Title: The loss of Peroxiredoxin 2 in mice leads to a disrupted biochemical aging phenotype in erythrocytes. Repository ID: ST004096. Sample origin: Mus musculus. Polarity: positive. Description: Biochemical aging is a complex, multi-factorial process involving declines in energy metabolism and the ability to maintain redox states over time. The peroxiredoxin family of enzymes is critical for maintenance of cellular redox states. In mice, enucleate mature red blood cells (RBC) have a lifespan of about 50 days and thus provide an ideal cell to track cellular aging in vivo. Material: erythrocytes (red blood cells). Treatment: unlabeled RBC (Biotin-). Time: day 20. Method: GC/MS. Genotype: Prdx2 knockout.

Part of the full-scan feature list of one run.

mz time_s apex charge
143.8 732 1.6e5 -
128.9 732 6.6e4 -
209.1 734 8.0e4 -
221.1 735 6.7e4 1
132.9 735 6.2e4 -
311.4 737 6.6e4 -
327.0 738 6.2e4 -
146.3 738 1.0e5 -
146.4 741 1.2e5 -
82.2 741 6.5e4 -
206.2 741 9.7e4 -
203.5 741 7.0e4 -
204.2 742 2.9e5 1
206.6 742 2.3e5 -
191.1 742 8.8e4 -
73.8 742 1.1e5 -
205.1 742 9.9e4 -
281.4 742 9.7e4 -
71.9 743 6.6e4 -
298.7 744 7.0e4 -
72.3 744 1.2e5 -
353.3 744 6.9e4 -
254.1 744 6.7e4 -
101.1 745 1.0e5 -
95.3 745 6.6e4 -
71.1 745 1.7e5 -
69.1 745 1.4e5 -
117.2 745 1.1e5 -
134.2 745 1.0e5 -
103.2 745 9.3e4 -
70.1 745 9.1e4 -
300.3 745 8.8e4 -
105.1 745 2.7e5 -
133.2 745 2.6e5 -
104.1 745 1.9e5 -
65.1 745 1.6e5 -
77.1 745 1.5e5 -
79.1 745 1.4e5 -
119.2 745 1.2e5 -
85.2 745 1.1e5 -
106.2 745 1.1e5 -
301.2 745 1.0e5 -
78.1 745 9.2e4 -
132.4 745 8.8e4 -
301.9 745 8.2e4 -
115.0 745 7.0e4 -
311.4 746 6.5e4 -
206.2 747 7.5e4 -
193.2 748 6.5e4 -
132.8 748 6.3e4 -
283.2 749 6.4e4 -
222.2 749 6.5e4 -
74.1 749 9.8e4 -
221.2 749 8.3e4 -
208.1 749 1.4e5 -
341.1 750 7.3e4 -
129.2 750 7.1e4 -
86.2 750 1.3e5 -
281.2 751 1.6e5 1
299.1 751 1.2e5 -
190.7 751 7.4e4 -
205.2 751 9.3e4 -
204.2 751 2.5e5 -
217.4 751 1.4e5 1
216.8 751 1.4e5 -
72.3 751 1.1e5 -
74.4 752 1.0e5 -
148.2 753 7.7e4 -
209.1 754 1.1e5 -
128.7 754 6.6e4 -
205.2 755 8.1e4 -
97.0 755 6.6e4 -
387.3 755 1.8e5 1
299.1 755 1.6e5 1
204.2 755 1.5e5 -
191.1 755 1.4e5 -
57.2 755 1.2e5 -
83.2 755 1.1e5 -
56.2 755 1.0e5 -
217.2 755 9.0e4 -
69.1 755 8.2e4 -
129.1 755 7.8e4 -
265.4 755 7.6e4 -
315.2 755 7.9e4 -
193.2 755 6.3e4 -
84.2 755 6.3e4 -
217.0 755 6.2e4 -
146.3 756 1.6e5 -
77.1 756 1.1e5 -
79.1 756 2.4e5 -
105.1 756 2.0e5 -
91.0 756 1.8e5 -
55.1 756 1.6e5 -
93.1 756 1.6e5 -
133.1 756 1.5e5 -
80.0 756 1.4e5 -
106.1 756 1.3e5 -
119.1 756 1.1e5 -
81.1 756 1.0e5 -
78.2 756 9.3e4 -
96.0 756 9.2e4 -
131.1 756 8.8e4 -
66.1 756 8.6e4 -
95.1 756 8.5e4 -
93.9 756 7.1e4 -
128.3 756 6.4e4 -
67.1 756 2.1e5 -
107.0 756 9.5e4 -
120.1 756 7.8e4 -
77.3 756 7.2e4 -
149.0 756 6.4e4 -
74.1 757 1.2e5 -
117.1 758 7.4e4 -
94.9 759 6.7e4 -
56.2 760 8.2e4 -
129.0 760 8.3e4 -
55.1 760 8.0e4 -
146.6 761 1.5e5 -
135.4 761 6.5e4 -
78.2 761 6.3e4 -
311.3 761 9.5e4 -
66.2 762 6.4e4 -
221.2 762 8.5e4 1
96.1 762 7.7e4 -
206.1 762 1.2e5 -
72.0 762 7.3e4 -
340.8 762 6.3e4 -
299.1 763 1.7e5 -
191.2 763 1.2e5 -
318.2 763 6.9e4 -
298.6 763 1.0e5 -
217.2 763 8.9e4 -
315.2 763 6.9e4 -
282.4 763 7.2e4 -
95.0 763 6.6e4 -
117.1 765 6.9e4 -
221.0 765 6.2e4 -
325.1 765 6.8e4 1
133.0 767 8.6e4 -
191.1 768 1.2e5 -
315.2 769 6.8e4 -
209.1 769 1.0e5 -
149.1 769 7.1e4 -
197.2 770 8.5e4 -
190.7 770 7.5e4 -
95.9 770 6.8e4 -
72.6 770 1.9e5 -
282.1 770 1.1e5 -
280.6 771 7.1e4 -
146.1 771 6.7e4 -
133.1 771 9.9e4 -
205.1 771 6.9e4 -
75.8 771 6.6e4 -
245.1 772 2.2e5 1
204.2 772 1.4e5 -
191.2 772 9.6e4 -
217.3 772 7.7e4 -
205.6 772 7.5e4 -
71.9 772 8.0e4 -
341.1 772 7.6e4 -
267.1 773 6.4e4 -
206.3 773 8.4e4 -
117.1 773 7.0e4 -
281.1 773 2.0e5 -
71.1 773 7.4e4 -
280.7 774 6.9e4 -
146.5 775 1.3e5 -
96.1 775 1.1e5 -
283.0 775 6.4e4 -
149.0 776 7.3e4 -
74.1 777 1.0e5 -
148.2 777 6.4e4 -
299.1 777 1.0e5 -
341.2 778 1.1e5 -
146.4 778 1.0e5 -
204.2 779 1.2e5 -
59.1 780 6.5e4 -
69.1 780 6.4e4 -
299.5 780 8.2e4 -
282.2 781 7.2e4 -
76.0 781 6.3e4 -
205.5 782 8.4e4 -
327.0 782 7.8e4 -
72.4 783 1.2e5 -
341.1 783 8.2e4 -
283.3 783 8.1e4 -
206.2 784 1.3e5 -
253.2 784 6.5e4 -
90.2 784 3.2e5 -
133.2 784 2.9e5 -
104.1 784 2.7e5 -
71.1 784 2.6e5 -
119.2 784 1.9e5 -
69.1 784 1.7e5 -
116.9 784 1.2e5 -
134.1 784 1.2e5 -
78.1 784 1.1e5 -
56.1 784 1.0e5 -
70.1 784 8.3e4 -
131.1 784 8.3e4 -
